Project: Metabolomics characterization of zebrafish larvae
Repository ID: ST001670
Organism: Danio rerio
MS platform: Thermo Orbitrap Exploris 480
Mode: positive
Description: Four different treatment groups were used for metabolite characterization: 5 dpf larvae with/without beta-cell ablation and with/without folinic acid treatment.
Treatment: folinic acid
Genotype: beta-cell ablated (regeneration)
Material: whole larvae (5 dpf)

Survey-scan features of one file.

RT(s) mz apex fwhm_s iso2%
161 203.008 1.4e5 3 -
161 861.548 1.2e5 7 -
161 300.116 1.1e5 5 -
161 292.158 1.1e5 3 -
161 156.077 1.1e5 9 -
161 235.133 1.1e5 12 -
161 391.342 1.0e5 8 -
161 336.253 9.9e4 3 -
161 341.153 9.5e4 7 -
161 83.060 8.8e4 5 -
161 334.223 8.6e4 3 -
161 334.310 8.3e4 16 -
161 680.481 8.2e4 20 -
161 838.632 8.2e4 22 -
161 789.571 7.9e4 5 -
161 276.180 7.9e4 16 -
161 232.154 7.7e4 5 -
161 347.316 3.0e5 10 -
161 284.170 2.6e5 5 -
161 240.144 1.8e5 5 -
161 222.052 1.5e5 5 -
161 540.199 1.3e5 6 -
161 450.270 1.2e5 3 -
161 144.138 1.2e5 5 -
161 298.186 1.0e5 5 -
161 202.073 8.4e4 6 -
161 195.123 8.2e4 7 -
161 212.068 7.7e4 4 -
162 327.098 6.1e5 5 -
162 400.291 1.1e5 5 -
162 266.173 1.1e5 5 -
162 223.118 1.1e5 6 -
163 230.102 5.9e5 5 -
163 364.342 5.3e5 10 -
163 266.033 2.1e5 5 -
163 191.081 2.0e5 11 -
163 338.163 1.5e5 4 -
163 328.197 1.1e5 5 -
163 496.421 9.3e4 8 -
163 180.175 8.5e4 5 -
163 372.223 7.7e4 3 -
163 386.117 7.6e5 4 -
163 169.043 7.0e5 5 -
163 319.140 5.3e5 4 -
163 806.694 4.5e5 16 -
163 272.132 4.1e5 15 -
163 878.574 3.6e5 9 -
163 766.562 3.2e5 17 -
163 852.560 2.6e5 8 -
163 862.559 2.1e5 7 -
163 526.244 1.9e5 5 -
163 314.179 1.8e5 6 -
163 327.232 1.5e5 5 -
163 538.244 1.4e5 6 -
163 578.523 1.2e5 15 -
163 285.199 1.2e5 8 -
163 416.253 1.2e5 7 -
163 308.295 1.2e5 14 -
163 890.574 1.1e5 18 -
163 800.617 1.1e5 19 -
163 344.073 1.1e5 4 -
163 293.186 1.0e5 6 -
163 824.540 8.9e4 18 -
163 320.316 8.1e4 11 -
163 227.164 8.0e4 5 -
163 353.187 7.9e4 7 -
164 329.189 3.7e5 7 -
164 92.950 3.2e5 8 -
164 301.212 2.2e5 4 -
164 394.099 2.1e5 3 -
164 503.207 1.9e5 5 -
164 538.301 1.6e5 4 -
164 303.289 1.4e5 10 -
164 452.395 1.3e5 9 -
164 210.185 1.3e5 8 -
164 682.541 1.2e5 9 -
164 327.174 1.2e5 6 -
164 381.118 8.7e4 9 -
164 242.175 8.5e4 6 -
164 336.148 7.9e4 10 -
165 294.101 1.4e5 4 -
165 411.126 1.2e5 3 -
165 889.651 1.1e5 63 -
165 237.170 1.1e5 5 -
165 442.328 8.4e4 3 -
165 144.982 6.4e5 17 -
165 193.143 6.3e5 5 -
165 478.310 1.8e5 6 -
165 313.075 1.6e5 10 -
165 186.112 1.5e5 5 -
165 218.139 1.5e5 4 -
165 796.511 1.3e5 4 -
165 229.191 1.3e5 4 -
165 284.207 1.2e5 5 -
165 492.326 1.1e5 6 -
165 216.044 9.2e4 3 -
165 117.091 8.0e4 3 -
165 653.427 7.9e4 6 -
166 188.082 3.3e5 5 -
166 297.036 2.7e5 4 -
166 259.154 2.5e5 4 -
166 416.156 2.4e5 5 -
166 210.170 2.1e5 5 -
166 294.155 1.5e5 5 -
166 294.191 1.4e5 5 -
166 280.049 1.2e5 4 -
166 277.165 1.1e5 3 -
166 201.112 1.0e5 7 -
166 256.191 8.7e4 5 -
166 239.128 8.6e4 12 -
167 230.175 6.9e5 4 -
167 750.471 6.0e5 5 -
167 724.455 2.4e5 5 -
167 174.149 2.4e5 5 -
167 722.440 1.9e5 4 -
167 472.281 1.8e5 4 -
167 388.227 1.8e5 7 -
167 307.071 1.8e5 3 -
167 215.128 1.5e5 4 -
167 313.086 1.3e5 3 -
167 281.196 1.2e5 7 -
167 596.127 1.2e5 4 -
167 864.644 1.1e5 11 -
167 532.312 1.1e5 3 -
167 156.138 8.9e4 5 -
167 834.717 7.7e4 14 -
167 651.535 5.9e5 9 18
167 159.113 4.7e5 4 -
167 87.625 4.2e5 14 -
167 577.519 3.1e5 11 -
167 877.541 2.5e5 5 -
167 463.128 2.4e5 3 -
167 260.149 2.3e5 5 -
167 556.254 2.3e5 4 -
167 342.249 2.0e5 5 -
167 888.647 1.9e5 64 -
167 87.736 1.8e5 9 -
167 165.091 1.8e5 5 -
167 850.519 1.7e5 5 -
167 348.127 1.7e5 4 -
167 552.294 1.5e5 4 -
167 219.113 1.5e5 5 -
167 305.153 1.3e5 3 -
167 316.212 1.2e5 8 -
167 708.422 1.1e5 6 -
167 149.023 9.7e4 14 -
167 243.123 9.6e4 4 -
167 606.319 9.5e4 4 -
167 260.059 8.7e4 3 -
167 319.005 8.6e4 3 -
167 213.148 8.3e4 9 -
167 176.071 8.2e4 3 -
167 325.222 7.6e4 3 -
168 302.171 6.5e5 4 -
168 146.980 3.3e5 17 -
168 309.052 3.2e5 5 -
168 366.202 3.1e5 4 -
168 820.476 2.9e5 4 -
168 108.056 2.9e5 6 -
168 285.221 2.6e5 4 -
168 245.059 2.2e5 3 -
168 565.138 1.9e5 4 -
168 428.312 1.9e5 4 -
168 225.112 1.7e5 5 -
168 247.111 1.6e5 3 -
168 756.481 1.3e5 3 -
168 612.411 1.3e5 7 -
168 281.086 1.2e5 7 -
168 208.133 1.2e5 5 -
168 366.137 1.1e5 5 -
168 576.338 9.9e4 3 -
168 189.123 9.8e4 4 -
168 386.275 9.1e4 4 -
168 697.455 8.0e4 5 -
169 222.070 3.2e5 4 -
169 448.190 1.3e5 4 -
169 363.220 1.1e5 3 -
169 719.968 1.0e5 4 -
169 228.159 9.4e4 5 -
169 254.160 8.6e4 6 -
169 741.480 8.5e4 4 -
169 834.491 8.4e4 5 -
169 876.538 5.0e5 5 -
169 380.182 4.2e5 4 -
169 315.173 3.3e5 5 -
169 752.485 2.7e5 5 -
169 814.524 2.6e5 4 -
169 239.103 2.6e5 5 -
169 620.364 2.0e5 3 -
169 272.258 1.6e5 3 -
169 296.171 1.6e5 3 -
169 380.084 1.5e5 3 -
169 780.482 1.4e5 3 -
169 397.110 1.4e5 3 -
169 447.182 1.2e5 3 -
169 675.441 1.2e5 6 -
169 248.095 1.2e5 9 -
169 398.275 1.1e5 3 -
169 356.132 1.0e5 4 -
169 674.439 9.7e4 3 -
169 251.139 9.5e4 3 -
169 866.622 9.2e4 3 -
169 372.168 8.6e4 3 -
169 207.102 8.6e4 5 -
169 262.165 8.5e4 4 -
169 841.717 8.3e4 3 -
170 287.196 7.1e5 4 -
170 378.358 6.9e5 14 -
170 299.103 6.7e5 3 -
170 313.148 6.4e5 3 -
170 216.159 5.4e5 3 -
170 762.530 5.3e5 18 -
170 200.164 5.2e5 3 -
170 580.147 4.9e5 4 -
170 839.560 4.7e5 29 -
170 361.331 4.7e5 14 -
170 298.101 4.5e5 3 -
170 422.384 4.5e5 8 -
170 286.102 4.2e5 5 -
170 887.563 3.9e5 28 -
170 333.173 3.5e5 3 -
170 189.070 3.3e5 5 -
170 547.194 3.2e5 3 -
170 268.089 3.1e5 3 -
170 459.146 2.5e5 3 -
170 759.637 2.3e5 4 -
170 476.149 2.3e5 3 -
170 427.354 2.2e5 3 -
170 466.410 2.1e5 10 -
170 205.159 2.0e5 4 -
170 716.450 1.9e5 3 -
170 288.219 1.8e5 3 -
170 801.684 1.7e5 4 -
170 71.031 1.6e5 3 -
170 354.058 1.6e5 3 -
170 297.080 1.5e5 7 -
170 148.039 1.5e5 10 -
170 405.358 1.4e5 10 -
170 215.175 1.4e5 3 -
170 702.471 1.3e5 5 -
170 172.097 1.3e5 3 -
170 792.578 1.3e5 12 -
170 242.102 1.3e5 4 -
170 478.164 1.2e5 7 -
170 432.223 1.2e5 3 -
170 863.565 1.2e5 23 -
170 204.123 1.2e5 3 -
170 510.437 1.2e5 9 -
170 245.138 1.1e5 3 -
170 676.454 1.1e5 5 -
170 299.139 1.1e5 4 -
170 726.471 1.1e5 3 -
170 304.121 1.0e5 3 -
170 446.138 9.9e4 7 -
170 629.546 9.8e4 31 -
170 708.482 9.8e4 3 -
170 664.391 9.2e4 3 -
170 221.092 8.3e4 10 -
170 704.486 8.1e4 3 -
171 596.334 6.0e5 4 -
171 324.138 4.3e5 3 -
171 270.191 3.5e5 3 -
171 358.140 2.8e5 4 -
171 379.300 2.4e5 4 -
171 447.131 2.4e5 4 -
171 209.138 1.9e5 5 -
171 741.591 1.6e5 3 -
171 253.165 1.5e5 6 -
171 223.154 1.5e5 3 -
171 331.158 1.4e5 3 -
171 376.223 1.1e5 7 -
171 428.258 9.6e4 3 -
171 226.165 8.3e4 3 -
171 164.038 7.8e4 6 -
171 361.106 2.9e5 4 -
171 529.364 1.4e5 4 -
171 432.250 1.4e5 3 -
171 258.170 1.2e5 3 -
171 358.111 1.2e5 4 -
172 522.237 7.6e5 4 -
172 650.439 7.3e5 5 -
172 114.091 7.3e5 5 -
172 434.174 6.4e5 3 -
172 377.157 4.3e5 4 -
172 269.071 3.7e5 3 -
172 160.133 3.2e5 3 -
172 489.367 2.9e5 3 -
172 636.423 2.2e5 5 -
172 500.374 2.2e5 3 -
172 340.233 1.3e5 3 -
172 314.217 1.3e5 5 -
172 323.207 1.1e5 3 -
172 209.038 1.0e5 3 -
172 328.233 9.5e4 3 -
173 474.357 7.1e5 3 -
173 433.306 6.9e5 4 -
173 372.311 6.0e5 3 -
173 278.088 5.3e5 3 -
173 580.361 4.9e5 4 -
173 508.221 4.5e5 4 -
173 335.189 3.8e5 3 -
173 680.386 3.8e5 3 -
173 413.337 3.8e5 4 -
173 448.343 3.7e5 3 -
173 396.311 3.4e5 3 -
173 386.326 3.3e5 3 -
173 483.379 2.7e5 3 -
173 603.292 2.6e5 4 -
173 596.371 2.4e5 3 -
173 533.326 2.4e5 3 -
173 528.272 2.3e5 4 -
173 142.087 2.3e5 4 -
173 594.377 2.1e5 3 -
173 724.413 2.1e5 3 -
173 666.435 2.0e5 4 -
173 179.078 2.0e5 4 -
173 481.364 1.9e5 3 -
173 503.348 1.9e5 3 -
173 614.427 1.8e5 4 -
173 504.281 1.8e5 3 -
173 606.377 1.8e5 3 -
173 562.286 1.8e5 3 -
173 448.035 1.7e5 3 -
173 721.587 1.7e5 3 -
173 502.292 1.7e5 3 -
173 480.278 1.7e5 3 -
173 645.304 1.7e5 3 -
173 243.059 1.6e5 5 -
173 558.319 1.6e5 3 -
173 524.335 1.6e5 3 -
173 267.180 1.6e5 3 -
173 622.371 1.4e5 3 -
173 480.345 1.3e5 3 -
173 508.305 1.2e5 3 -
173 304.158 9.5e4 7 -
173 359.258 7.1e5 4 -
173 482.324 6.5e5 4 -
173 358.295 6.0e5 3 -
173 461.113 5.9e5 4 -
173 636.315 5.5e5 4 23
173 516.309 5.4e5 3 -
173 184.073 4.7e5 4 -
173 445.106 4.7e5 4 -
173 370.295 4.6e5 4 -
173 556.339 4.2e5 3 -
173 489.096 4.1e5 4 -
173 308.070 4.0e5 3 -
173 508.340 4.0e5 3 -
173 256.090 3.9e5 7 -
173 268.118 3.7e5 4 -
173 546.355 3.7e5 4 -
173 630.422 3.7e5 4 -
173 636.359 3.6e5 4 -
173 621.304 3.4e5 3 -
173 371.327 3.4e5 3 -
173 457.364 3.3e5 4 -
173 422.327 3.1e5 3 -
173 360.363 3.1e5 3 -
173 492.309 3.0e5 3 -
173 240.232 2.9e5 3 -
173 493.339 2.9e5 3 -
173 356.280 2.7e5 3 -
173 350.171 2.6e5 4 -
173 385.274 2.6e5 3 -
173 392.280 2.5e5 3 -
173 454.292 2.4e5 4 -
173 420.311 2.4e5 4 -
173 344.280 2.3e5 3 -
173 361.274 2.3e5 3 -
173 478.293 2.3e5 3 -
173 397.311 2.2e5 5 -
173 366.264 2.1e5 3 -
173 273.181 2.1e5 3 -
173 591.353 2.0e5 4 -
173 627.293 2.0e5 3 -
173 583.323 2.0e5 3 -
173 601.334 1.9e5 4 -
173 232.191 1.7e5 3 -
173 506.325 1.7e5 3 -
173 548.306 1.7e5 3 -
173 636.388 1.7e5 3 -
173 592.356 1.7e5 3 -
173 462.322 1.6e5 3 -
173 480.309 1.6e5 3 -
173 626.390 1.6e5 5 -
173 768.438 1.5e5 3 -
173 553.201 1.4e5 4 -
173 437.337 1.4e5 3 -
173 438.298 1.4e5 3 -
173 313.274 1.3e5 3 -
173 573.303 1.3e5 5 -
173 510.355 1.3e5 3 -
173 599.319 1.2e5 3 -
173 552.332 1.2e5 3 -
173 477.249 1.2e5 4 -
173 390.264 1.1e5 3 -
173 176.074 1.0e5 5 -
173 339.288 9.2e4 9 -
173 577.371 9.2e4 6 -
174 590.322 6.7e5 5 25
